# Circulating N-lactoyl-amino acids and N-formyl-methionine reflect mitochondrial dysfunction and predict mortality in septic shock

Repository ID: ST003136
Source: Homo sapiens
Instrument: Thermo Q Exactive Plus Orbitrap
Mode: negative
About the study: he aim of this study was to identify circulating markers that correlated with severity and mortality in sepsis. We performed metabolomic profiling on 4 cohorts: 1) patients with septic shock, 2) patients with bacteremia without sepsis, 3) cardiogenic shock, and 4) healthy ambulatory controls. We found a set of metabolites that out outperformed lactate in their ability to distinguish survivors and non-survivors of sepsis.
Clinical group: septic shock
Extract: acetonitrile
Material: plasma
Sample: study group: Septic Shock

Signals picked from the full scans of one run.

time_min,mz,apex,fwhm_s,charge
3.20,144.046,2.1e5,8,-
3.20,324.763,1.4e5,12,-
3.20,581.241,1.3e5,12,1
3.20,389.138,1.2e5,10,-
3.20,125.900,1.2e5,12,-
3.20,160.868,1.2e5,9,-
3.20,280.037,1.2e5,8,-
3.20,304.897,7.7e4,8,-
3.20,111.009,7.3e4,15,-
3.20,228.966,6.9e4,5,-
3.20,139.040,6.9e4,6,-
3.20,127.897,6.6e4,19,-
3.20,112.896,5.6e4,13,-
3.20,226.997,4.7e4,9,-
3.22,188.035,9.0e5,9,1
3.22,176.039,8.1e5,6,-
3.22,210.842,5.9e5,12,-
3.22,294.993,5.8e5,12,-
3.22,85.030,5.2e5,18,-
3.22,135.895,4.4e5,16,-
3.22,167.837,2.7e5,15,-
3.22,178.038,2.4e5,10,-
3.22,245.139,2.3e5,13,-
3.22,227.056,2.1e5,8,-
3.22,342.733,1.9e5,8,-
3.22,92.026,1.8e5,19,-
3.22,384.718,1.4e5,9,-
3.22,224.819,1.1e5,12,-
3.22,168.858,1.1e5,10,-
3.22,300.067,1.0e5,13,-
3.22,122.976,1.0e5,12,-
3.22,288.769,1.0e5,10,-
3.22,340.737,9.3e4,10,-
3.22,160.041,8.6e4,12,-
3.22,301.052,8.5e4,12,-
3.22,402.689,7.8e4,9,-
3.22,262.060,7.7e4,12,-
3.22,178.992,7.6e4,14,-
3.22,168.034,7.4e4,8,-
3.22,300.749,7.2e4,7,-
3.22,189.096,7.0e4,14,-
3.22,327.067,6.7e4,12,-
3.22,156.878,5.9e4,6,-
3.22,239.040,5.3e4,6,-
3.22,153.869,5.2e4,6,-
3.22,458.651,4.8e4,7,-
3.22,400.101,4.6e4,6,-
3.22,361.962,3.9e4,5,-
3.22,122.036,3.8e4,19,-
3.24,270.798,6.2e5,10,-
3.24,353.161,4.8e5,13,1
3.24,149.046,4.0e5,12,-
3.24,284.775,3.1e5,12,-
3.24,212.839,3.0e5,12,-
3.24,159.030,2.4e5,26,-
3.24,286.772,2.4e5,10,-
3.24,148.040,2.3e5,12,-
3.24,272.795,2.3e5,8,-
3.24,328.757,2.1e5,10,-
3.24,247.038,1.9e5,10,-
3.24,282.778,1.9e5,12,-
3.24,147.030,1.7e5,13,-
3.24,226.816,1.6e5,12,-
3.24,171.832,1.5e5,14,-
3.24,421.109,1.5e5,8,-
3.24,293.997,1.3e5,12,-
3.24,166.860,1.3e5,10,-
3.24,231.028,1.2e5,14,-
3.24,398.104,1.2e5,13,-
3.24,222.077,1.2e5,9,-
3.24,329.153,1.1e5,12,-
3.24,400.692,1.0e5,9,-
3.24,386.716,1.0e5,8,-
3.24,330.754,1.0e5,10,-
3.24,197.032,9.5e4,9,-
3.24,444.674,9.1e4,10,-
3.24,110.025,8.9e4,14,-
3.24,476.183,8.8e4,12,-
3.24,258.992,8.1e4,14,-
3.24,277.096,6.7e4,12,-
3.24,442.677,6.5e4,8,-
3.24,214.837,6.5e4,12,-
3.24,259.119,5.9e4,12,-
3.24,346.728,5.6e4,8,-
3.24,373.102,5.2e4,13,-
3.24,122.025,5.0e4,20,-
3.24,159.939,4.9e4,13,-
3.24,277.033,4.8e4,14,-
3.24,245.103,4.2e4,11,-
3.26,179.048,9.1e5,10,-
3.26,268.801,8.6e5,12,-
3.26,255.135,6.0e5,14,1
3.26,108.902,5.7e5,15,-
3.26,113.049,5.1e5,10,-
3.26,266.804,4.9e5,12,-
3.26,208.845,4.5e5,10,-
3.26,330.092,4.3e5,25,1
3.26,110.899,4.2e5,15,-
3.26,416.093,3.8e5,15,-
3.26,169.834,3.4e5,13,-
3.26,161.009,3.4e5,16,-
3.26,77.040,3.3e5,9,-
3.26,123.902,3.3e5,22,-
3.26,162.839,3.1e5,45,-
3.26,326.760,3.1e5,9,-
3.26,265.061,2.9e5,12,-
3.26,293.176,2.1e5,14,-
3.26,219.037,1.8e5,13,-
3.26,368.117,1.4e5,13,-
3.26,257.078,1.3e5,8,-
3.26,281.115,1.3e5,7,-
3.26,179.354,1.3e5,8,-
3.26,176.762,1.2e5,6,-
3.26,371.105,1.2e5,16,-
3.26,344.731,1.2e5,10,-
3.26,228.813,1.1e5,10,-
3.26,199.805,1.1e5,19,-
3.26,343.995,1.1e5,18,-
3.26,219.024,1.0e5,10,-
3.26,200.987,8.8e4,12,-
3.26,267.109,7.9e4,10,-
3.26,313.120,7.7e4,18,-
3.26,342.078,7.2e4,12,-
3.26,291.075,7.0e4,9,-
3.26,460.648,7.0e4,8,-
3.26,192.050,6.9e4,11,-
3.26,501.226,6.9e4,10,-
3.26,502.633,6.8e4,6,-
3.26,376.078,5.8e4,12,-
3.26,262.039,5.7e4,9,-
3.26,153.031,4.7e4,12,-
3.28,263.064,8.4e5,13,-
3.28,98.967,4.7e5,12,-
3.28,71.014,4.2e5,13,-
3.28,261.087,3.5e5,8,-
3.28,173.057,3.4e5,13,-
3.28,160.842,3.4e5,45,-
3.28,132.045,2.1e5,9,-
3.28,173.046,1.4e5,13,-
3.28,208.061,1.2e5,12,-
3.28,440.139,1.1e5,12,-
3.28,151.022,1.0e5,6,-
3.28,273.057,8.2e4,12,-
3.28,182.032,8.0e4,16,-
3.28,254.070,7.6e4,10,-
3.28,531.273,7.4e4,13,-
3.28,297.063,7.2e4,9,-
3.28,135.971,6.8e4,18,-
3.28,151.113,6.2e4,12,-
3.28,442.143,5.6e4,9,-
3.28,142.015,5.6e4,15,-
3.28,501.054,5.4e4,7,-
3.28,446.671,4.9e4,8,-
3.28,259.130,4.8e4,16,-
3.28,138.890,3.9e4,7,-
3.30,188.093,7.4e5,15,-
3.30,195.103,5.9e5,12,1
3.30,193.062,5.1e5,10,1
3.30,257.151,4.2e5,13,1
3.30,419.112,3.5e5,12,1
3.30,158.939,2.7e5,14,-
3.30,149.025,1.9e5,9,-
3.30,132.900,1.9e5,18,-
3.30,375.086,1.9e5,13,-
3.30,245.061,1.8e5,7,-
3.30,95.953,1.6e5,14,-
3.30,275.036,1.6e5,14,-
3.30,243.028,1.4e5,8,-
3.30,526.248,1.4e5,9,-
3.30,197.068,1.3e5,14,-
3.30,136.863,1.1e5,41,-
3.30,201.077,1.1e5,14,-
3.30,175.025,1.0e5,15,-
3.30,115.004,9.7e4,20,-
3.30,257.043,9.5e4,12,-
3.30,175.098,9.2e4,9,-
3.30,167.108,7.8e4,13,-
3.30,167.002,7.3e4,14,-
3.30,186.077,7.0e4,14,-
3.30,255.088,6.4e4,13,-
3.30,225.065,6.0e4,7,-
3.30,186.002,5.6e4,6,-
3.30,137.061,5.6e4,21,-
3.30,243.087,4.2e4,8,-
3.30,206.049,3.9e4,11,-
3.32,164.058,8.9e5,8,-
3.32,166.835,5.2e5,15,-
3.32,200.035,3.3e5,6,-
3.32,194.015,2.9e5,15,-
3.32,495.297,2.7e5,19,1
3.32,168.832,2.2e5,15,-
3.32,199.038,2.2e5,7,-
3.32,134.865,1.9e5,49,-
3.32,193.036,1.8e5,13,-
3.32,222.968,1.7e5,11,-
3.32,267.135,1.2e5,13,-
3.32,214.997,1.2e5,17,-
3.32,528.264,1.1e5,12,-
3.32,211.031,1.1e5,7,-
3.32,202.032,1.0e5,7,-
3.32,499.057,9.7e4,13,-
3.32,271.041,9.4e4,14,-
3.32,175.001,9.3e4,7,-
3.32,184.005,9.1e4,7,-
3.32,223.038,8.4e4,6,-
3.32,187.061,8.3e4,12,-
3.32,250.982,6.0e4,8,-
3.32,217.072,5.7e4,18,-
3.34,166.018,5.9e5,11,-
3.34,132.868,3.9e5,49,-
3.34,220.971,3.8e5,16,-
3.34,509.276,3.4e5,26,-
3.34,209.034,2.9e5,9,-
3.34,315.042,2.7e5,20,1
3.34,276.978,2.7e5,12,-
3.34,312.909,2.6e5,18,1
3.34,135.045,1.9e5,14,-
3.34,211.050,1.9e5,8,-
3.34,158.003,1.8e5,12,-
3.34,163.040,1.6e5,14,-
3.34,277.090,1.1e5,9,-
3.34,278.975,9.9e4,14,-
3.34,417.097,8.9e4,11,-
3.34,125.900,8.7e4,11,-
3.34,239.083,7.4e4,6,-
3.34,159.845,7.3e4,19,-
3.34,225.008,7.2e4,16,-
3.34,213.046,6.3e4,6,-
3.34,275.982,6.2e4,7,-
3.34,118.059,4.9e4,21,-
3.36,208.935,5.6e5,13,-
3.36,252.942,5.4e5,27,-
3.36,210.932,2.2e5,13,-
3.36,254.939,2.1e5,27,-
3.36,329.923,1.1e5,16,-
3.36,253.942,8.5e4,39,-
3.36,348.090,6.8e4,7,-
3.36,209.934,6.5e4,8,-
3.36,236.928,5.2e4,23,-
3.36,250.945,4.1e4,21,-
3.38,330.919,5.3e5,13,1
3.38,346.093,2.0e5,8,-
3.38,367.055,9.5e4,6,-
3.38,260.918,2.9e4,18,-
3.40,245.078,4.2e5,10,1
3.40,258.921,2.6e5,24,-
3.40,276.055,2.1e5,10,-
3.40,310.116,1.3e5,8,-
3.40,187.019,1.2e5,11,-
3.40,253.019,1.1e5,13,-
3.40,510.279,1.0e5,23,-
3.40,385.029,7.7e4,7,-
3.40,172.958,5.9e4,22,-
3.40,312.161,5.5e4,7,-
3.40,282.052,4.9e4,7,-
3.40,286.912,3.0e4,17,-
3.42,185.022,3.1e5,13,-
3.42,276.932,1.1e5,29,-
3.42,305.099,5.9e4,7,-
3.42,257.925,5.9e4,22,-
3.42,135.012,5.1e4,18,-
3.42,300.968,3.7e4,20,-
3.44,193.013,2.5e5,10,-
3.44,195.011,9.5e4,10,-
3.44,769.462,5.9e4,6,-
3.44,158.034,4.6e4,9,-
3.46,114.031,3.2e5,10,-
3.46,248.024,2.1e5,11,-
3.46,97.005,2.1e5,9,-
3.46,137.036,1.3e5,12,-
3.46,125.900,6.6e4,7,-
3.46,259.921,5.1e4,21,-
3.46,232.925,4.9e4,20,-
3.48,293.055,9.6e4,9,-
3.50,292.071,2.0e5,11,-
3.50,162.042,1.1e5,13,-
3.50,257.078,6.8e4,10,-
3.50,295.052,3.1e4,6,-
3.50,256.094,3.0e4,7,-
3.52,151.040,1.7e5,29,-
3.52,294.068,6.7e4,18,-
3.54,619.289,4.1e5,5,1
3.54,217.012,1.4e5,9,-
3.54,599.321,8.4e4,6,-
3.54,380.906,2.9e4,17,-
3.56,215.015,3.7e5,9,-
3.56,236.049,2.2e5,23,1
3.56,597.306,1.2e5,5,-
3.56,125.900,5.4e4,7,-
3.58,595.289,3.0e5,5,1
3.58,77.016,2.6e5,7,-
3.58,368.118,2.1e5,5,-
3.58,332.077,6.1e4,10,-
3.58,529.193,5.8e4,9,-
3.58,783.671,3.0e4,10,-
3.60,180.053,3.1e5,9,-
3.60,199.954,1.2e5,23,-
3.60,344.157,1.1e5,6,-
3.60,326.107,1.0e5,6,-
3.60,99.926,8.5e4,30,-
3.60,200.951,7.5e4,33,-
3.60,336.160,6.1e4,7,-
3.60,302.928,4.2e4,20,-
3.60,105.047,4.1e4,14,-
3.60,945.010,2.9e4,16,2
3.62,293.066,4.1e5,9,-
3.62,543.298,2.9e5,6,-
3.62,199.038,2.5e5,18,-
3.62,295.063,1.3e5,9,-
3.62,328.484,5.0e4,20,-
3.62,257.089,4.2e4,6,-
3.62,258.975,3.2e4,16,-
3.62,303.012,3.0e4,9,-
3.64,128.035,5.8e5,7,1
3.64,262.621,5.7e5,6,2
3.64,291.084,2.8e5,5,-
3.64,197.958,2.3e5,25,-
3.64,526.248,1.8e5,9,1
3.64,156.067,9.6e4,21,-
3.64,282.991,4.7e4,6,-
3.64,335.102,3.9e4,5,-
3.64,244.041,3.8e4,6,-
3.64,463.234,3.3e4,5,-
3.64,156.041,3.1e4,12,-
3.66,70.946,8.8e5,23,-
3.66,263.628,8.7e5,7,2
3.66,516.098,6.9e5,5,1
3.66,252.088,5.8e5,7,1
3.66,528.264,4.5e5,7,1
3.66,139.985,3.8e5,9,-
3.66,350.088,2.0e5,5,-
3.66,167.035,1.1e5,12,-
3.66,197.068,9.5e4,11,-
3.66,352.155,7.0e4,5,-
3.66,138.988,5.8e4,15,-
3.68,193.979,2.4e5,21,-
3.68,127.015,2.0e5,18,-
3.68,123.949,1.5e5,20,-
3.68,125.946,1.4e5,26,-
3.68,611.380,1.0e5,11,-
3.68,134.013,9.0e4,11,-
3.68,138.056,7.9e4,9,-
3.68,695.333,7.0e4,7,-
3.68,499.656,6.0e4,4,-
3.68,498.325,5.6e4,10,-
3.68,946.008,5.5e4,7,-
3.68,98.036,5.1e4,6,-
3.68,354.986,4.5e4,7,-
3.68,89.028,3.3e4,6,-
3.70,264.101,6.0e5,8,-
3.70,140.976,5.5e5,26,1
3.70,87.973,4.4e5,26,-
3.70,302.115,4.4e5,5,-
3.70,127.051,4.0e5,5,-
3.70,126.031,4.0e5,13,-
3.70,195.976,3.1e5,24,-
3.70,89.970,2.9e5,27,-
3.70,74.940,2.7e5,17,-
3.70,112.015,2.0e5,16,-
3.70,125.036,1.4e5,12,-
3.70,288.779,1.1e5,16,-
3.70,106.923,9.4e4,18,-
3.70,91.051,9.2e4,25,-
3.70,108.920,9.0e4,23,-
3.70,245.093,8.9e4,8,-
3.70,90.011,8.9e4,11,-
3.70,203.050,7.0e4,7,-
3.70,355.984,5.8e4,9,-
3.70,695.998,5.4e4,11,-
3.70,138.020,5.1e4,17,-
3.70,196.843,4.7e4,7,-
3.72,196.029,8.7e5,6,-
3.72,112.999,7.3e5,12,1
3.72,297.062,7.0e5,6,-
3.72,391.115,6.3e5,6,1
3.72,112.986,5.7e5,11,-
3.72,145.051,5.1e5,10,-
3.72,105.019,4.0e5,11,-
3.72,119.045,4.0e5,12,-
3.72,159.066,3.3e5,10,-
3.72,173.082,3.1e5,10,-
3.72,187.098,3.0e5,10,-
3.72,108.030,2.6e5,10,-
3.72,143.071,2.6e5,11,-
3.72,319.059,2.5e5,5,-
3.72,130.051,2.4e5,17,-
3.72,201.113,2.3e5,7,-
3.72,222.077,1.8e5,5,-
3.72,252.099,1.8e5,5,-
3.72,175.025,1.6e5,13,-
3.72,174.077,1.5e5,5,-
3.72,197.973,1.4e5,24,-
3.72,257.176,1.3e5,6,-
3.72,121.033,1.2e5,6,-
3.72,123.048,1.1e5,11,-
3.72,88.041,1.1e5,21,-
3.72,838.006,1.1e5,10,-
3.72,120.049,1.0e5,12,-
3.72,322.126,9.8e4,7,-
3.72,156.030,9.3e4,8,-
